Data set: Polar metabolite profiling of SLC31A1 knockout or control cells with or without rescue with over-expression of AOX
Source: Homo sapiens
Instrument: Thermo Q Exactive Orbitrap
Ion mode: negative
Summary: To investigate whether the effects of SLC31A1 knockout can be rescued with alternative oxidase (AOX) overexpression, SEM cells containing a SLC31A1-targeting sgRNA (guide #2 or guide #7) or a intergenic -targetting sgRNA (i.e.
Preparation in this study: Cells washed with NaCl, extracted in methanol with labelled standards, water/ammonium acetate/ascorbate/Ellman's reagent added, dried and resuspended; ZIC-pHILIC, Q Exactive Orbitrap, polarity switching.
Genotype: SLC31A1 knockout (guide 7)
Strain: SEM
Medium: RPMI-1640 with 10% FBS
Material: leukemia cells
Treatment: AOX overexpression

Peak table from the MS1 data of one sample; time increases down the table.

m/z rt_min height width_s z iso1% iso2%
278.060 9.17 9.2e5 37 1 28 -
257.981 9.17 4.9e5 3 - - -
291.036 9.17 4.8e5 10 1 23 -
169.015 9.17 4.3e5 36 - - -
128.007 9.17 4.2e5 10 - - -
136.033 9.17 3.6e5 22 - - -
460.079 9.17 3.1e5 28 - - -
183.030 9.17 3.0e5 25 - - -
248.050 9.17 3.0e5 6 - - -
145.051 9.17 2.6e5 10 - - -
390.037 9.17 2.1e5 4 - - -
333.047 9.17 1.7e5 15 - - -
246.034 9.17 1.5e5 4 - - -
383.048 9.17 1.5e5 4 - - -
377.052 9.17 1.5e5 4 - - -
355.052 9.17 1.3e5 4 - - -
279.073 9.17 1.3e5 4 - - -
572.003 9.17 1.2e5 4 - - -
445.079 9.17 1.2e5 4 - - -
682.133 9.17 1.1e5 15 - - -
297.048 9.17 1.1e5 6 - - -
365.074 9.17 1.1e5 7 - - -
328.052 9.17 1.1e5 7 - - -
317.052 9.17 1.1e5 4 - - -
471.101 9.17 1.0e5 4 - - -
593.119 9.17 9.4e4 36 - - -
284.268 9.17 8.5e4 4 - - -
75.009 9.19 1.1e6 24 - - -
219.051 9.19 4.7e5 13 - - -
235.046 9.19 4.7e5 15 - - -
199.025 9.19 3.5e5 18 - - -
125.024 9.19 2.9e5 33 - - -
170.009 9.19 2.6e5 30 - - -
365.054 9.19 1.9e5 6 - - -
349.079 9.19 1.9e5 16 - - -
115.040 9.19 1.7e5 6 - - -
499.095 9.19 1.3e5 19 - - -
488.074 9.19 1.3e5 4 - - -
591.102 9.19 1.2e5 4 - - -
563.106 9.19 1.1e5 4 - - -
493.065 9.19 1.0e5 7 - - -
419.065 9.19 8.8e4 7 - - -
292.068 9.21 7.1e5 15 1 13 -
221.031 9.21 4.8e5 13 - - -
254.991 9.21 3.5e5 10 1 28 -
233.031 9.21 1.8e5 15 - - -
84.009 9.21 1.6e5 10 - - -
309.082 9.21 1.5e5 6 - - -
262.065 9.21 1.2e5 9 - - -
310.078 9.21 1.2e5 4 - - -
332.035 9.21 9.8e4 4 - - -
464.115 9.21 8.5e4 4 - - -
395.063 9.23 1.5e5 7 - - -
100.040 9.24 4.7e5 177 - - -
138.002 9.24 3.8e5 25 - - -
95.014 9.24 2.6e5 13 - - -
278.947 9.24 2.5e5 13 - - -
126.020 9.24 2.3e5 37 - - -
189.004 9.24 2.0e5 10 - - -
349.042 9.24 2.0e5 14 - - -
129.056 9.24 1.7e5 18 - - -
481.084 9.24 1.7e5 13 - - -
571.054 9.24 1.5e5 10 - - -
338.045 9.24 1.3e5 4 - - -
458.040 9.24 1.2e5 45 - - -
315.013 9.24 1.1e5 4 - - -
361.100 9.24 1.0e5 3 - - -
294.084 9.24 9.4e4 6 - - -
417.067 9.24 8.7e4 18 - - -
318.096 9.24 8.7e4 6 - - -
390.017 9.24 8.3e4 4 - - -
457.057 9.24 8.2e4 4 - - -
583.118 9.24 7.9e4 10 - - -
295.885 9.24 7.5e4 4 - - -
424.111 9.24 7.2e4 4 - - -
80.965 9.26 1.1e6 394 - - -
175.037 9.26 7.4e5 15 - - -
127.999 9.26 2.6e5 51 - - -
279.939 9.26 2.5e5 15 - - -
321.083 9.26 2.4e5 14 - - -
331.032 9.26 2.4e5 14 - - -
130.015 9.26 2.2e5 21 - - -
149.046 9.26 2.1e5 10 - - -
445.101 9.26 1.0e5 4 - - -
284.268 9.26 9.3e4 4 - - -
378.105 9.26 8.2e4 4 - - -
281.052 9.28 1.1e5 19 - - -
337.042 9.29 6.6e5 15 - - -
293.052 9.29 5.7e5 26 - - -
161.009 9.29 5.4e5 53 - - -
213.982 9.29 5.1e5 55 - - -
187.025 9.29 3.0e5 15 - - -
174.733 9.29 2.2e5 9 - - -
345.083 9.29 2.0e5 10 - - -
337.089 9.29 1.9e5 14 - - -
143.035 9.29 1.8e5 7 - - -
256.237 9.29 1.5e5 17 - - -
88.040 9.29 1.5e5 9 - - -
463.110 9.29 1.3e5 4 - - -
450.091 9.29 1.2e5 7 - - -
